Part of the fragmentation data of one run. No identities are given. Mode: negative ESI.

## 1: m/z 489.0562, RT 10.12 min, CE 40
strong (>30%): 253.2171 421.2339
medium (5-30%): 60.9591 78.9575 83.0712 152.9949 203.2407 422.3816

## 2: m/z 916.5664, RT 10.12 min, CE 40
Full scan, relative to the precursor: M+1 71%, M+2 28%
strong (>30%): 255.2330 295.2639 492.3094
medium (5-30%): 78.9577 196.0371 283.2649 296.2689 423.2516 435.2560 493.3118
weak (<5%): 139.0813 152.9946 267.2332 434.7927 717.8118

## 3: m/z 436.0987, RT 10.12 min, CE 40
strong (>30%): 267.2331 268.2364
medium (5-30%): 78.9578 110.9840 167.0105

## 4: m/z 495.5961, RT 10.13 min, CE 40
strong (>30%): 267.2328 296.2672 297.2703 298.2733
medium (5-30%): 78.9578 80.9620 152.9947 268.2357 295.2639
weak (<5%): 196.0372 198.0415 218.2747 227.0311

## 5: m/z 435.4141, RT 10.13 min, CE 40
strong (>30%): 267.2330
medium (5-30%): 78.9578 110.9839 167.0105 268.2359

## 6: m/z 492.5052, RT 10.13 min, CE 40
strong (>30%): 295.2640
medium (5-30%): 78.9578 140.0105 196.0373
weak (<5%): 296.2673

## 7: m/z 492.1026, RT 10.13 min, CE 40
strong (>30%): 295.2640
medium (5-30%): 78.9578 196.0373
weak (<5%): 140.0105

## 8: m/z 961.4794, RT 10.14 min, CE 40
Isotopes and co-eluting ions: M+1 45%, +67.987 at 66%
strong (>30%): 267.2328 435.2513
medium (5-30%): 78.9578 110.9840 167.0106 503.2387 893.4983
weak (<5%): 185.0212 268.2365 436.2563

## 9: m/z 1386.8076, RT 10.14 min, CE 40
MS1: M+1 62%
strong (>30%): 267.2327 295.2635 435.2522 492.3087 950.5534
medium (5-30%): 110.9838 167.0112 196.0371 295.2260 295.2995 893.5000 951.5551
weak (<5%): 185.0218 218.7494 268.2361 493.3112 638.0579

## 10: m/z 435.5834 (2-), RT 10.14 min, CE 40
strong (>30%): 267.2330
medium (5-30%): 78.9577 110.9839 167.0104 268.2361

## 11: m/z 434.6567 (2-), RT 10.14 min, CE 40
strong (>30%): 267.2328
medium (5-30%): 78.9578 110.9838 167.0104

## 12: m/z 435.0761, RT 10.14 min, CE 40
strong (>30%): 267.2329
medium (5-30%): 78.9578 110.9839 167.0104

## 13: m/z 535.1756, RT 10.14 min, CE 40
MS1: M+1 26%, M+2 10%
strong (>30%): 78.9578 179.8915 193.9070 196.8941 535.1765
medium (5-30%): 99.9246 100.9318 110.9839 115.9195 116.9272 178.8832 180.8993 194.9149 218.0269 218.0620 249.9323 267.2323
weak (<5%): 164.9034

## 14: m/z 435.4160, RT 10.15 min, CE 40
strong (>30%): 267.2330
medium (5-30%): 78.9578 110.9840 167.0105
weak (<5%): 268.2358

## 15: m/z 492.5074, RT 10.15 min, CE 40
strong (>30%): 295.2640
medium (5-30%): 78.9578 196.0372 296.2672
weak (<5%): 140.0106

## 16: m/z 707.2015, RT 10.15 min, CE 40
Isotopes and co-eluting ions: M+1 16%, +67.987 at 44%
strong (>30%): 112.9843 267.2328 435.2513 503.2387
medium (5-30%): 78.9579 110.9844 115.9195 167.0107 218.7546
weak (<5%): 98.1370 130.9435 180.9719 185.0225 234.9995 268.2393 335.2205 571.2214 593.2173

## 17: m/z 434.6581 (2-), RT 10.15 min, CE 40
strong (>30%): 267.2328
medium (5-30%): 78.9577 110.9840 167.0103

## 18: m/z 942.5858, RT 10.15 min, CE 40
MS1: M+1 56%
strong (>30%): 217.9274 267.2328 295.2641 435.2504 506.3240
medium (5-30%): 78.9576 152.9944 210.0532 378.1741 400.4808 436.2556
weak (<5%): 110.9838

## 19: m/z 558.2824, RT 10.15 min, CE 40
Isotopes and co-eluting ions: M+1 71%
strong (>30%): 78.9578 152.9948 421.2350
medium (5-30%): 96.9682 217.9073 217.9432 255.2333 267.2335 558.2883
weak (<5%): 85.1193

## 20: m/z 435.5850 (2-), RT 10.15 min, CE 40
strong (>30%): 267.2330
medium (5-30%): 78.9578 110.9840 167.0104 268.2360

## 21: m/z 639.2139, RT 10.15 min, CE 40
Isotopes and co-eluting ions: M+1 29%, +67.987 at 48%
strong (>30%): 267.2326 435.2513
medium (5-30%): 78.9578 110.9838 112.9843 167.0105 503.2384
weak (<5%): 335.2201

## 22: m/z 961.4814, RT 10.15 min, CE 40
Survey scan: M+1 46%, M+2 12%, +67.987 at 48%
strong (>30%): 267.2327 435.2511
medium (5-30%): 78.9577 110.9841 167.0104 503.2385 893.4943
weak (<5%): 268.2357

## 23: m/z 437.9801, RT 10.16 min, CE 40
strong (>30%): 267.2327 268.2361 269.2391
medium (5-30%): 78.9577 110.9839 167.0105 169.0146 270.2419
weak (<5%): 112.9880 168.0138

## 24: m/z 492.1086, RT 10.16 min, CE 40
strong (>30%): 295.2640
medium (5-30%): 78.9578 196.0372
weak (<5%): 140.0106

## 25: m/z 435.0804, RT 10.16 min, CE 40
strong (>30%): 267.2330
medium (5-30%): 78.9578 110.9840 167.0105

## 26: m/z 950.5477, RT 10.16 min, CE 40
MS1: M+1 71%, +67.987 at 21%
strong (>30%): 267.2327 295.2639 435.2509 492.3091
medium (5-30%): 78.9578 140.0108 167.0107 196.0372 296.2672 493.3119 950.5512
weak (<5%): 110.9840 268.2370

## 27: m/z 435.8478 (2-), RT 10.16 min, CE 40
strong (>30%): 267.2330
medium (5-30%): 78.9578 110.9840 167.0104 268.2362

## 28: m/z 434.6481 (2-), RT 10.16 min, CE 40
strong (>30%): 267.2327
medium (5-30%): 78.9578 110.9839 167.0104
weak (<5%): 218.9980 219.0254

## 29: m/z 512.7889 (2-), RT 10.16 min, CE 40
strong (>30%): 152.9948 267.2327
medium (5-30%): 78.9577 218.1630 268.2361 603.3429 757.3431
weak (<5%): 267.2657 282.2503 512.7916

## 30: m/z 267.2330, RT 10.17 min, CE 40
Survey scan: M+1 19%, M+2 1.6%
strong (>30%): 267.2331
weak (<5%): 267.1654 267.1808 267.3041 267.3188

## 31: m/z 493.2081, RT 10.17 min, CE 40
strong (>30%): 295.2639 296.2673
medium (5-30%): 78.9578 140.0106 196.0374 267.2328
weak (<5%): 218.2755

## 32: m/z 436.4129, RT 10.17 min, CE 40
strong (>30%): 268.2364
medium (5-30%): 78.9577 110.9839 167.0104 267.2328

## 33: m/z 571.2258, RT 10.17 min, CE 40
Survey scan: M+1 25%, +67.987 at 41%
strong (>30%): 267.2327 435.2510
medium (5-30%): 78.9578 110.9838 112.9842 167.0104 503.2382
weak (<5%): 217.8781 268.2361 436.2555

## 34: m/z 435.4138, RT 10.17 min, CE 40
strong (>30%): 267.2330
medium (5-30%): 78.9578 110.9840 167.0105
weak (<5%): 268.2362

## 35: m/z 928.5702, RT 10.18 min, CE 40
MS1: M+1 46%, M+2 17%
strong (>30%): 267.2327 295.2638 435.2514 492.3092
medium (5-30%): 78.9577 196.0374 493.3116
weak (<5%): 140.0107 167.0104 296.2684

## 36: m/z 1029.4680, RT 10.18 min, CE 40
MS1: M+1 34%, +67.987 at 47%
strong (>30%): 267.2326 435.2509
medium (5-30%): 78.9577 110.9841 167.0105 503.2383 893.4933
weak (<5%): 112.9840 268.2363

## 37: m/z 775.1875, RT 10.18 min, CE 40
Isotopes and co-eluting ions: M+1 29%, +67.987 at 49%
strong (>30%): 112.9844 267.2325 435.2521 503.2379
medium (5-30%): 78.9577 110.9841 167.0105 180.9731 248.9587
weak (<5%): 218.7891 262.2395 431.0710 608.6896

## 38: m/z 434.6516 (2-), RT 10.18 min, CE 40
strong (>30%): 267.2329
medium (5-30%): 167.0103
weak (<5%): 78.9577 110.9839

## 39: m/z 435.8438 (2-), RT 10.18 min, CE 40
strong (>30%): 267.2329
medium (5-30%): 78.9578 110.9839 167.0104 268.2361

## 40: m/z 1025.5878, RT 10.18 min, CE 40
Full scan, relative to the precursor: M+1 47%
strong (>30%): 78.9578 152.9947 267.2323 1025.5861
medium (5-30%): 96.9683 560.2992
weak (<5%): 268.2364

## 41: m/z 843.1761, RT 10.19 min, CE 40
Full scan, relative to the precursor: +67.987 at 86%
strong (>30%): 112.9842 267.2331 503.2393
medium (5-30%): 78.9581 110.9852 152.9950 167.0111 180.9733 218.7581 248.9620 276.2343 384.3436 435.2535 623.1770 773.6965

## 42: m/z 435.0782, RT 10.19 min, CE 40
strong (>30%): 267.2330
medium (5-30%): 78.9578 110.9840 167.0105
weak (<5%): 268.2363

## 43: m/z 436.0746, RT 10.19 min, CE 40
strong (>30%): 267.2333 268.2365
medium (5-30%): 78.9579 110.9841 167.0106
weak (<5%): 185.0213

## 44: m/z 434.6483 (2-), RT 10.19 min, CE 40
strong (>30%): 267.2330
medium (5-30%): 78.9578 110.9840 167.0105

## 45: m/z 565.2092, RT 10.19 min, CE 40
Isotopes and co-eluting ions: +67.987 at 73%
strong (>30%): 78.9578 164.9261 167.0109 268.9753 387.1631 519.2021
medium (5-30%): 74.0554 110.9836 130.9029 136.9315 245.1642 257.8461 267.2342 275.2208 276.7317 339.9760 460.1039

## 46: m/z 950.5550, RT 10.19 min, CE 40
strong (>30%): 267.2328 295.2638 435.2513 492.3097
medium (5-30%): 78.9579 110.9838 140.0101 167.0098 196.0372 218.2141 218.2358 218.2581 296.2664 950.5485
weak (<5%): 268.2354 436.2551 492.3891 493.3143

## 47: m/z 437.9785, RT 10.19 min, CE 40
strong (>30%): 267.2328 268.2362 269.2392
medium (5-30%): 78.9578 110.9840 167.0105 270.2422
weak (<5%): 80.9621 168.0135 169.0150 218.2196

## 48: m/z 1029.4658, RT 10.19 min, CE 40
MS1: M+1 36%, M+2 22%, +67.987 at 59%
strong (>30%): 267.2327 435.2510
medium (5-30%): 78.9578 110.9840 167.0105 503.2383 893.4926
weak (<5%): 185.0209 268.2359 457.2346

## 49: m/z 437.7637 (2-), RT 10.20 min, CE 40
strong (>30%): 267.2328 268.2362 269.2392
medium (5-30%): 78.9578 110.9839 167.0104 169.0147
weak (<5%): 168.0140 270.2425

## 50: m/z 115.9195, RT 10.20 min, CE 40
strong (>30%): 115.9196
medium (5-30%): 99.9245
weak (<5%): 100.9246

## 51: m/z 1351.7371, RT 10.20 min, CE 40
strong (>30%): 267.2327 435.2512 893.4938
medium (5-30%): 110.9839 167.0105
weak (<5%): 268.2360 894.5025

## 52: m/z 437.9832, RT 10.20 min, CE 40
strong (>30%): 267.2328 268.2362 269.2391
medium (5-30%): 78.9577 110.9840 167.0104 169.0146 270.2419
weak (<5%): 80.9619 112.9885 168.0147

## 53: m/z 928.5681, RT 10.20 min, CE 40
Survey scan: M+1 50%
strong (>30%): 267.2325 295.2637 435.2506 492.3089
medium (5-30%): 78.9577 167.0105 196.0367 493.3143
weak (<5%): 110.9839 112.9842 140.0107 296.2677

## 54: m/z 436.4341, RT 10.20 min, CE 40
strong (>30%): 268.2364
medium (5-30%): 78.9578 110.9840 167.0105 267.2328

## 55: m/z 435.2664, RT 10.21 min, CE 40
strong (>30%): 267.2329
medium (5-30%): 78.9578 110.9840 167.0105
weak (<5%): 268.2359

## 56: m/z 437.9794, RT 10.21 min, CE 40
strong (>30%): 267.2328 268.2363 269.2392
medium (5-30%): 78.9578 110.9839 167.0106 169.0144 270.2421
weak (<5%): 112.9880 168.0142 218.7527

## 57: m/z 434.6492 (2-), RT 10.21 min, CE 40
strong (>30%): 267.2328
medium (5-30%): 167.0106
weak (<5%): 78.9578 110.9840 217.8170

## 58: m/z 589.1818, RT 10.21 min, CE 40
strong (>30%): 112.9843 115.9194 130.9429 248.9598
medium (5-30%): 78.9579 100.9323 180.9719 316.9473
weak (<5%): 116.9279 250.9417 267.2338 384.9328

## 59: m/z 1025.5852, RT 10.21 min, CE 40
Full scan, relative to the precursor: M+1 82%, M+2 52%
strong (>30%): 78.9578 152.9947 267.2328 1025.5852
medium (5-30%): 96.9683 560.2978
weak (<5%): 267.2654 268.2361

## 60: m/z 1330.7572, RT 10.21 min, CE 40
strong (>30%): 267.2326 268.2359 435.2518 894.4930
medium (5-30%): 167.0099 224.8405 324.7545 436.2560 696.3627 893.4984

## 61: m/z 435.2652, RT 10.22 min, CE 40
strong (>30%): 267.2330
medium (5-30%): 78.9578 110.9840 167.0104
weak (<5%): 268.2361

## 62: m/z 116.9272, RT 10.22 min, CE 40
strong (>30%): 116.9276
medium (5-30%): 99.9245
weak (<5%): 100.9246 101.9230

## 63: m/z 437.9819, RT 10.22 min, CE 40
strong (>30%): 267.2326 268.2362 269.2391
medium (5-30%): 78.9578 110.9839 167.0106 169.0150 270.2422
weak (<5%): 80.9618 112.9882 168.0137 221.8279

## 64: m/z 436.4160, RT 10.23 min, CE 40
strong (>30%): 268.2363
medium (5-30%): 78.9578 110.9839 167.0104 267.2327

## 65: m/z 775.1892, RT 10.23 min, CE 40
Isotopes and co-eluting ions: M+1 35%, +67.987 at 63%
strong (>30%): 112.9845 267.2326 435.2497 503.2390
medium (5-30%): 78.9577 110.9838 167.0103 248.9607
weak (<5%): 169.0420 189.8127 441.8864 559.6151 571.2186

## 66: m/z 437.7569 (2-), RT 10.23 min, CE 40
strong (>30%): 267.2328 268.2362 269.2392
medium (5-30%): 78.9577 110.9840 167.0104 169.0147
weak (<5%): 168.0141 270.2418

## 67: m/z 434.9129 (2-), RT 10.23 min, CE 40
strong (>30%): 267.2328
medium (5-30%): 78.9577 110.9840 167.0104

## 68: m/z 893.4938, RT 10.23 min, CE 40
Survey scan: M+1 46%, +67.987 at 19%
strong (>30%): 267.2331 435.2513
medium (5-30%): 78.9578 110.9839 167.0104 893.4935

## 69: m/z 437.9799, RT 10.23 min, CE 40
strong (>30%): 267.2331 268.2365 269.2394
medium (5-30%): 78.9578 110.9841 167.0105 169.0148 270.2422
weak (<5%): 80.9621 112.9879 168.0139

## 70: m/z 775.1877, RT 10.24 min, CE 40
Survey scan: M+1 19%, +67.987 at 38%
strong (>30%): 112.9846 267.2329 503.2393
medium (5-30%): 78.9577 110.9839 167.0107 218.7435 335.2201 435.2522 593.2093
weak (<5%): 180.9715 248.9594 268.2356 464.5272 581.7000

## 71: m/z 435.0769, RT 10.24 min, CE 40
strong (>30%): 267.2331
medium (5-30%): 78.9578 110.9840 167.0105

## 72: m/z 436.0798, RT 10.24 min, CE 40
strong (>30%): 267.2332 268.2364
medium (5-30%): 78.9578 110.9840 167.0105
weak (<5%): 185.0211

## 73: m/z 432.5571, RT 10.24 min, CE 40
strong (>30%): 59.9348 78.9579 110.9844 265.2194 306.3386

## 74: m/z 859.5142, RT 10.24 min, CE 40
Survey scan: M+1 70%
strong (>30%): 255.2328 267.2326 423.2512 435.2504
medium (5-30%): 78.9583 110.9839 167.0102 227.2002 424.2504 480.9011 492.0178 529.3365

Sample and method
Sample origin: Edwardsiella tarda
Instrument: Agilent 6470A
Sample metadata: material: Bacterial cells; time: 5 h; treatment: control (no arginine); medium: M9 minimal medium; strain: ATCC 15947; sample source: Wild-type
Project: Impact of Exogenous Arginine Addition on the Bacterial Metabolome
